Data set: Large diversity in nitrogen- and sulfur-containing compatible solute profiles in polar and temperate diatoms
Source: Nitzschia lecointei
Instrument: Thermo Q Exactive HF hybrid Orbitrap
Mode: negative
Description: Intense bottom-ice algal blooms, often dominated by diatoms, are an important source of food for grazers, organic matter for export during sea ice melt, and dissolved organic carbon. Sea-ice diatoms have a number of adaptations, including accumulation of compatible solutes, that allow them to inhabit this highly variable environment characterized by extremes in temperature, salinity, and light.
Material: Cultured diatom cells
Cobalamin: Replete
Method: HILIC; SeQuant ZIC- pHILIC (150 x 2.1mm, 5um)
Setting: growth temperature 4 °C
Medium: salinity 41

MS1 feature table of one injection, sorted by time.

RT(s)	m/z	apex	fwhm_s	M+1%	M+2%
678	66.009	1.3e5	7	-	-
678	73.028	1.2e5	17	-	-
678	283.629	6.8e4	12	-	-
679	60.869	5.1e5	8	-	-
679	96.008	1.3e5	31	-	-
680	61.036	2.7e5	23	-	-
680	84.008	1.8e5	11	-	-
680	60.973	1.6e5	9	-	-
681	115.039	1.7e5	22	-	-
682	337.051	1.7e5	11	-	-
682	143.107	1.4e5	7	-	-
682	337.063	1.1e5	11	-	-
683	186.025	4.8e5	15	-	-
683	315.069	3.5e5	9	-	-
684	168.027	6.2e5	15	-	-
684	337.906	3.1e5	25	-	-
684	61.009	1.7e5	11	-	-
685	191.019	1.9e5	6	-	-
685	87.044	1.6e5	35	-	-
686	60.869	4.9e5	22	-	-
686	315.081	4.1e5	13	-	-
686	161.045	3.8e5	16	-	-
686	163.039	3.6e5	7	-	-
686	202.003	1.7e5	15	-	-
686	91.054	1.3e5	5	-	-
687	61.027	2.9e5	22	-	-
687	156.022	2.1e5	8	-	-
687	147.042	1.8e5	12	-	-
687	75.993	1.1e5	9	-	-
688	181.050	1.5e5	10	-	-
688	61.017	7.1e5	5	-	-
688	488.163	2.6e5	8	-	-
688	61.005	2.5e5	7	-	-
688	113.035	1.1e5	5	-	-
689	227.455	2.0e5	15	-	-
689	173.010	1.8e5	12	-	-
690	215.074	3.3e5	115	-	-
691	120.056	6.8e5	6	-	-
691	96.969	6.4e5	4	-	-
691	121.051	6.3e5	6	-	-
691	130.040	6.0e5	8	-	-
691	148.051	5.9e5	6	-	-
691	157.051	5.9e5	8	-	-
691	171.067	5.5e5	8	-	-
691	80.916	5.3e5	5	-	-
691	78.918	4.7e5	5	-	-
691	313.053	4.5e5	13	17	-
691	175.062	4.3e5	11	-	-
691	159.067	4.0e5	10	-	-
691	90.009	3.7e5	5	-	-
691	202.073	2.8e5	8	-	-
691	173.083	2.0e5	17	-	-
691	177.078	1.9e5	7	-	-
691	149.046	1.9e5	8	-	-
691	116.024	1.5e5	10	-	-
692	61.004	2.5e5	11	-	-
692	189.078	2.3e5	14	-	-
692	241.072	1.6e5	13	-	-
693	65.013	6.7e5	8	-	-
693	92.024	6.7e5	13	-	-
693	136.051	5.7e5	12	-	-
693	226.048	5.5e5	11	-	-
693	82.040	5.3e5	6	-	-
693	111.055	4.2e5	5	-	-
693	150.066	4.1e5	9	-	-
693	122.035	3.9e5	11	-	-
693	66.009	3.5e5	8	-	-
693	107.024	3.1e5	14	-	-
693	124.051	3.1e5	5	-	-
693	181.027	3.0e5	12	-	-
693	192.988	2.7e5	12	-	-
693	110.035	2.7e5	10	-	-
693	125.035	2.2e5	15	-	-
693	138.066	2.2e5	17	-	-
693	108.019	2.1e5	8	-	-
693	146.071	2.1e5	9	-	-
693	237.002	1.9e5	13	-	-
693	127.050	1.5e5	12	-	-
693	108.056	1.4e5	8	-	-
693	137.035	1.2e5	11	-	-
694	152.995	4.5e5	12	-	-
694	428.110	3.0e5	5	-	-
695	68.013	4.8e5	13	-	-
695	97.040	1.4e5	12	-	-
695	190.073	1.3e5	9	-	-
695	155.058	8.4e4	4	-	-
696	125.000	2.3e5	13	-	-
696	141.001	1.8e5	101	-	-
696	143.107	1.3e5	16	-	-
697	320.101	1.9e5	11	-	-
697	343.210	1.7e5	14	-	-
698	61.002	5.7e5	4	-	-
698	389.134	1.6e5	12	-	-
698	205.072	1.5e5	14	-	-
698	154.947	9.8e4	5	-	-
699	87.019	1.2e5	7	-	-
700	75.993	1.2e5	9	-	-
701	131.035	4.9e5	4	-	-
701	105.045	4.7e5	5	-	-
701	157.051	3.3e5	18	-	-
